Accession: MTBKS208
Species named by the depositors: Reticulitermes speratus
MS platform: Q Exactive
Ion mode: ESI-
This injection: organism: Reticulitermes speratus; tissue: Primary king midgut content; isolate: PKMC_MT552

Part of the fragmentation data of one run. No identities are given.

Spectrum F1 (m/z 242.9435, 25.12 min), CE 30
174.9550 (100)
146.9598 (94)
189.0072 (23)
196.9694 (6)
158.9772 (5)
118.9645 (5)
152.9030 (5)
115.9194 (4)
130.9817 (4)

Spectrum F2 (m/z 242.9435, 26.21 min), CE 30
174.9550 (100)
146.9598 (96)
189.0069 (25)
118.9649 (6)
115.9192 (5)
196.9696 (4)
130.9827 (3)

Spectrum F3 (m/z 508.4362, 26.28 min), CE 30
171.1016 (100)
174.9549 (12)
324.9523 (6)
304.9139 (6)
170.1170 (6)
172.1053 (5)
293.9542 (4)
484.7295 (4)
407.2023 (4)
227.8747 (4)
113.8529 (4)
113.1011 (3)

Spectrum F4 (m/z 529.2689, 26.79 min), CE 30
154.9462 (100)
483.2639 (26)
484.2591 (9)
146.9375 (9)
172.9562 (9)
190.9264 (6)
465.2510 (6)
467.2245 (6)
286.8428 (6)
73.9334 (5)
55.0282 (4)

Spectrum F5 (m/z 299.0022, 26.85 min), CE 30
252.9962 (100)
271.0078 (75)
225.0010 (66)
209.0063 (61)
183.9123 (58)
187.9408 (31)
181.0110 (30)
181.8963 (28)
136.9085 (27)
99.9243 (19)
231.9307 (18)
197.0058 (18)
115.9193 (17)
165.0154 (13)
208.8383 (11)
92.9186 (11)
103.9184 (11)
194.8234 (10)
187.8157 (9)
273.8806 (8)
105.9352 (8)

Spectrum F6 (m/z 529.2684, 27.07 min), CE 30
154.9461 (100)
483.2629 (30)
484.2638 (8)
172.9569 (6)
155.9456 (6)
465.2528 (5)

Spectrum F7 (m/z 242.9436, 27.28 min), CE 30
174.9551 (100)
146.9598 (86)
189.0074 (26)
130.9818 (5)
118.9646 (5)
152.9032 (4)
196.9694 (4)

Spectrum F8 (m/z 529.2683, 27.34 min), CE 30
154.9462 (100)
483.2607 (24)
484.2658 (9)
174.9557 (7)
155.9461 (6)
215.0046 (6)
172.9569 (6)
146.9375 (6)
465.2514 (6)
387.0442 (5)

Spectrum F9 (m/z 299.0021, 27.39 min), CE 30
252.9962 (100)
271.0068 (64)
183.9123 (57)
209.0056 (52)
225.0011 (52)
187.9407 (38)
181.8959 (22)
136.9086 (21)
181.0108 (19)
99.9240 (18)
231.9321 (17)
115.9192 (17)
194.8229 (16)
197.0060 (13)
165.0153 (10)
164.8481 (9)
92.9183 (9)
252.9556 (9)
210.9497 (8)
116.9263 (8)
253.9170 (8)

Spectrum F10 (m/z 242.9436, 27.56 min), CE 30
174.9551 (100)
146.9599 (98)
189.0069 (25)
118.9649 (6)
196.9693 (5)
152.9033 (5)
130.9819 (4)
175.9584 (4)
158.9774 (4)
115.9193 (4)

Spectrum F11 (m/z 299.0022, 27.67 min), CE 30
252.9964 (100)
271.0065 (69)
225.0009 (55)
183.9118 (53)
209.0064 (50)
187.9413 (37)
136.9083 (26)
181.0104 (24)
181.8964 (21)
115.9192 (20)
99.9242 (17)
165.0157 (13)
194.8232 (12)
231.9307 (12)
103.9188 (10)
210.9495 (10)
144.9221 (10)
184.9200 (9)
197.0073 (9)
253.9962 (9)
116.9270 (8)
232.8952 (8)
201.9242 (7)

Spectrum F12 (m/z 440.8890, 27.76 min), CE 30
403.2892 (100)

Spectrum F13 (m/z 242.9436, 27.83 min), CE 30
174.9551 (100)
146.9599 (99)
189.0071 (29)
130.9821 (5)
118.9646 (5)
158.9774 (5)
115.9192 (4)
196.9685 (3)
152.9033 (3)

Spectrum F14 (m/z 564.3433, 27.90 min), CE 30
564.3438 (100)
146.9366 (11)
174.9551 (11)
103.9188 (8)
328.0018 (7)
139.1413 (7)
180.1176 (7)
298.0890 (7)

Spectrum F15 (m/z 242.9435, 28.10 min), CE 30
174.9551 (100)
146.9599 (97)
189.0075 (25)
118.9649 (6)
115.9191 (6)
130.9822 (6)
158.9761 (5)
196.9699 (4)
175.9579 (3)

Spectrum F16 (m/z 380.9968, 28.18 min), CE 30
380.9958 (100)
272.2178 (52)

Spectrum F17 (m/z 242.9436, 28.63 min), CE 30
174.9550 (100)
146.9598 (96)
189.0072 (24)
115.9191 (5)
118.9646 (5)
175.9579 (3)
196.9702 (3)

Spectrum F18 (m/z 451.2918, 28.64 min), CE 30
174.9550 (100)
158.9774 (52)
146.9597 (29)
304.9116 (27)
146.9371 (26)
269.8428 (14)
102.9472 (13)
237.2795 (13)
103.9188 (12)
118.9493 (11)
119.1215 (10)

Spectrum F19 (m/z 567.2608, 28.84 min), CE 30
539.2630 (100)
493.2601 (45)
521.2556 (38)
146.9373 (25)
449.2696 (25)
540.2630 (24)
477.2627 (22)
465.2639 (21)
567.2605 (19)
522.2540 (15)
190.9277 (14)
102.9474 (11)
433.2729 (10)
174.9554 (10)
174.8786 (9)
103.9188 (8)
280.8685 (8)
352.8526 (8)
218.8662 (8)
170.2114 (7)

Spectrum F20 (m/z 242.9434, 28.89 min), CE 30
174.9551 (100)
146.9599 (94)
189.0071 (22)
158.9766 (5)
118.9649 (5)
130.9824 (3)
175.9571 (3)
152.9032 (3)
115.9193 (3)

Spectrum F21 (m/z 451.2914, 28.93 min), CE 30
174.9550 (100)
405.2855 (76)
94.9793 (33)
146.9596 (25)
103.9188 (18)
394.9203 (14)
89.9185 (14)
221.1527 (13)
135.8999 (13)
410.2743 (13)
50.0457 (9)

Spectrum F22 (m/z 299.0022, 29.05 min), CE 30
252.9960 (100)
271.0074 (88)
183.9125 (71)
225.0011 (64)
209.0062 (53)
181.0112 (48)
187.9407 (46)
181.8972 (41)
197.0059 (20)
136.9084 (20)
165.0156 (16)
115.9193 (16)
231.9300 (13)
184.9200 (13)
99.9242 (12)
103.9178 (11)
143.9502 (11)
201.9240 (11)
208.8397 (9)
182.9522 (9)
134.8299 (8)

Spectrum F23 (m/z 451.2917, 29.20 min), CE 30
174.9549 (100)
405.2820 (42)
146.9595 (39)
110.0575 (26)
279.7570 (26)
95.9944 (25)
205.1030 (24)
265.7044 (22)

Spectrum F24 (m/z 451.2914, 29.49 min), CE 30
174.9552 (100)
146.9597 (42)
304.9135 (26)
405.2814 (26)
416.0832 (23)
196.2370 (22)
153.0191 (21)
306.1715 (20)
164.9272 (19)
82.1085 (18)

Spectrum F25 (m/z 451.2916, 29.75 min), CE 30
174.9547 (100)
146.9601 (35)
158.9773 (30)
146.9375 (21)
304.9134 (21)
263.8326 (14)
107.9065 (12)
107.9256 (12)

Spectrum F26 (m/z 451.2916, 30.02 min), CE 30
174.9548 (100)
158.9773 (43)
146.9592 (26)
146.9368 (19)
400.1659 (16)
55.9854 (14)

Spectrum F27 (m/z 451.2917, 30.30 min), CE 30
174.9552 (100)
304.9118 (29)
146.9595 (26)
271.8377 (16)
87.9216 (14)
198.8432 (13)
56.0407 (10)

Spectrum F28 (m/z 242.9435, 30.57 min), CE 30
174.9550 (100)
146.9598 (97)
189.0070 (23)
115.9193 (13)
118.9648 (7)
158.9764 (5)
130.9822 (4)

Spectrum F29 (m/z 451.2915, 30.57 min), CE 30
174.9559 (100)
158.9774 (61)
304.9137 (29)
146.9593 (27)
146.9377 (26)
130.9824 (23)
103.9186 (19)
174.9686 (19)
115.9190 (16)
54.0851 (12)
61.9905 (11)

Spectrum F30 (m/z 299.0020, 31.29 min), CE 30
183.9126 (100)
252.9966 (99)
271.0066 (73)
209.0059 (59)
224.9998 (58)
187.9411 (39)
181.0105 (35)
136.9084 (21)
181.8954 (17)
99.9243 (17)
115.9192 (16)
144.9221 (13)
166.9090 (12)
165.0161 (12)
194.8230 (12)
150.9813 (11)
59.0086 (9)
72.8919 (8)
122.0295 (8)
174.9318 (8)

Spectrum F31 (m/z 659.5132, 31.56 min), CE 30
124.0157 (100)
659.5122 (43)
410.7813 (8)
212.7615 (8)
651.8657 (8)
81.8701 (7)
57.0386 (5)

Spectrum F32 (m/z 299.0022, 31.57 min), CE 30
252.9961 (100)
183.9122 (73)
225.0006 (51)
271.0070 (50)
181.0110 (32)
209.0058 (31)
187.9408 (26)
136.9085 (24)
181.8962 (23)
144.9224 (14)
231.9313 (14)
115.9192 (14)
194.8225 (11)
197.0058 (11)
208.8381 (10)
210.9487 (9)
180.8981 (9)
165.0166 (9)
284.2578 (8)
99.9244 (7)
184.9198 (7)
132.9984 (7)
181.9158 (7)
62.9626 (6)
82.1001 (6)

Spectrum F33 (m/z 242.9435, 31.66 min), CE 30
174.9551 (100)
146.9599 (100)
189.0072 (28)
115.9195 (10)
130.9823 (7)
118.9648 (4)
158.9763 (3)

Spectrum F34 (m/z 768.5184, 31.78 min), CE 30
281.2487 (100)
279.2325 (68)
768.5266 (25)
146.9366 (14)
102.9468 (11)
481.9886 (11)
308.8067 (11)
479.9635 (11)
420.4283 (10)
669.8610 (10)
294.1520 (9)
238.0725 (8)

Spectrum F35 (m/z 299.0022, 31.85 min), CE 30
252.9963 (100)
183.9121 (62)
225.0003 (56)
271.0065 (49)
209.0055 (41)
187.9414 (33)
181.0108 (27)
181.8959 (19)
136.9082 (15)
231.9313 (12)
165.0150 (12)
103.9186 (11)
197.0065 (11)
99.9243 (11)
115.9193 (10)
143.9512 (10)
210.1409 (8)
144.9221 (7)
221.7598 (7)
275.2578 (7)
218.1402 (7)
257.9159 (7)
87.9242 (6)
181.9123 (6)
245.9889 (6)
128.0305 (6)

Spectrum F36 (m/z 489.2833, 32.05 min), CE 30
489.2822 (100)
146.9373 (73)
190.9276 (39)
445.2945 (30)
102.9473 (26)
357.3138 (26)
401.3024 (21)
174.9551 (16)
103.9188 (7)
446.2979 (6)
191.9454 (5)
400.1903 (4)
448.3250 (4)
407.7096 (4)
95.0064 (4)
320.8871 (3)
95.8694 (3)
63.8862 (3)

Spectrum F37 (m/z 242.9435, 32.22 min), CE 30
174.9551 (100)
146.9599 (92)
189.0073 (23)
115.9192 (6)
118.9649 (6)
130.9824 (4)
158.9770 (3)
196.9702 (3)

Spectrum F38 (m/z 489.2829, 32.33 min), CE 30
489.2824 (100)
146.9373 (76)
190.9279 (34)
357.3141 (25)
102.9473 (24)
445.2944 (24)
401.3044 (18)
174.9549 (14)
103.9188 (7)
446.2962 (7)
358.3171 (4)
136.0596 (3)

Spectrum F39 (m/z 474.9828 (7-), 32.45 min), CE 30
430.9925 (100)
230.9860 (65)
2344.2590 (52)
642.1379 (31)
567.2245 (31)
460.5773 (30)
648.8908 (29)
902.2696 (29)
630.0624 (29)
385.7957 (27)
410.9855 (27)
480.0438 (25)
280.8655 (22)
284.7291 (22)
256.1920 (22)

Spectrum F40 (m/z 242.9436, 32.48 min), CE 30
174.9550 (100)
146.9598 (86)
189.0073 (23)
115.9190 (7)
130.9821 (7)
175.9586 (5)
118.9646 (4)
158.9765 (3)

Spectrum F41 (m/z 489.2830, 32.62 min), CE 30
489.2822 (100)
146.9374 (43)
445.2925 (27)
190.9273 (24)
357.3137 (21)
102.9471 (19)
401.3038 (14)
174.9556 (13)
446.2982 (6)
103.9188 (5)
358.3188 (3)
146.9594 (3)
210.9887 (3)
196.7823 (2)
50.9148 (2)

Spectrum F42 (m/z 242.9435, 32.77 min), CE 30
174.9550 (100)
146.9599 (97)
189.0071 (28)
115.9192 (6)
118.9648 (6)
130.9823 (5)
158.9775 (4)

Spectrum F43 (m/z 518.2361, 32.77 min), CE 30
415.2333 (100)
385.2590 (74)
429.2500 (69)
473.2379 (57)
518.2346 (44)
416.2370 (31)
174.9554 (14)
430.2545 (14)
474.2441 (10)
103.9186 (10)
386.2606 (10)
162.9504 (9)
460.2288 (8)
417.2468 (6)
180.9610 (5)
413.2153 (5)
447.2216 (4)
304.9140 (4)
190.9827 (4)
204.9983 (4)
146.9570 (4)
434.2478 (4)
415.2908 (4)

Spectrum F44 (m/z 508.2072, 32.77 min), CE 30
419.2195 (100)
450.2017 (32)
463.2098 (31)
508.2057 (21)
420.2224 (20)
174.9550 (7)
304.9136 (4)
433.1984 (4)
451.2033 (4)
464.2119 (3)

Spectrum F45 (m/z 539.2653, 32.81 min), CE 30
493.2600 (100)
494.2635 (26)
449.2701 (22)
465.2623 (20)
539.2662 (17)
174.9547 (14)
378.3452 (6)
146.9374 (6)
496.4312 (5)
119.0774 (5)
312.2088 (5)
73.0924 (5)
55.9636 (4)
67.8924 (4)

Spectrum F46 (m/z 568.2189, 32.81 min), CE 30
492.2033 (100)
540.2242 (76)
510.2100 (31)
146.9371 (27)
493.2051 (23)
495.2260 (20)
541.2214 (18)
183.9122 (14)
181.8963 (13)
174.9542 (13)
102.9472 (12)
293.3200 (10)
474.1529 (10)

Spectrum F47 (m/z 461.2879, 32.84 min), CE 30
461.2878 (100)
417.2982 (34)
373.3092 (33)
174.9545 (9)
374.3105 (8)
418.3044 (6)
371.2960 (6)
225.0085 (5)
458.4858 (4)
235.8248 (4)

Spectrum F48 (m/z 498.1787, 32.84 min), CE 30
453.1810 (100)
146.9373 (97)
102.9474 (35)
190.9269 (24)
454.1813 (20)
352.8506 (18)
157.8617 (12)
450.1992 (12)
390.6925 (11)
103.9184 (10)
337.7127 (9)
393.2346 (9)
344.9039 (9)
61.9862 (8)
76.9789 (8)
53.9863 (8)

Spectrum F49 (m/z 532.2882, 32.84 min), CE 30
443.2987 (100)
487.2888 (93)
174.9545 (78)
417.2469 (50)
415.2312 (49)
416.2405 (30)
146.9595 (25)
235.9988 (25)
418.2477 (24)
486.2899 (24)
488.2947 (20)
174.9919 (18)
162.9504 (17)
158.1133 (16)
188.9479 (16)
187.8399 (16)
129.9406 (16)
112.0725 (15)
51.0739 (14)

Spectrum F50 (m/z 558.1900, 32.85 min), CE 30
512.1843 (100)
513.1849 (28)
258.8952 (27)
146.9364 (21)
174.9548 (21)
202.8865 (15)
190.9275 (13)
426.4457 (10)
102.9473 (9)
188.9039 (9)
156.1284 (9)
53.0796 (8)

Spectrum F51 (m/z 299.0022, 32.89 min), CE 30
252.9963 (100)
271.0067 (85)
183.9120 (82)
225.0005 (73)
209.0064 (56)
187.9410 (46)
181.8967 (35)
165.0155 (26)
181.0102 (25)
99.9243 (20)
136.9083 (19)
166.9103 (14)
197.0045 (13)
212.0155 (12)
228.8271 (11)
180.1564 (10)
94.0390 (10)
66.9668 (9)
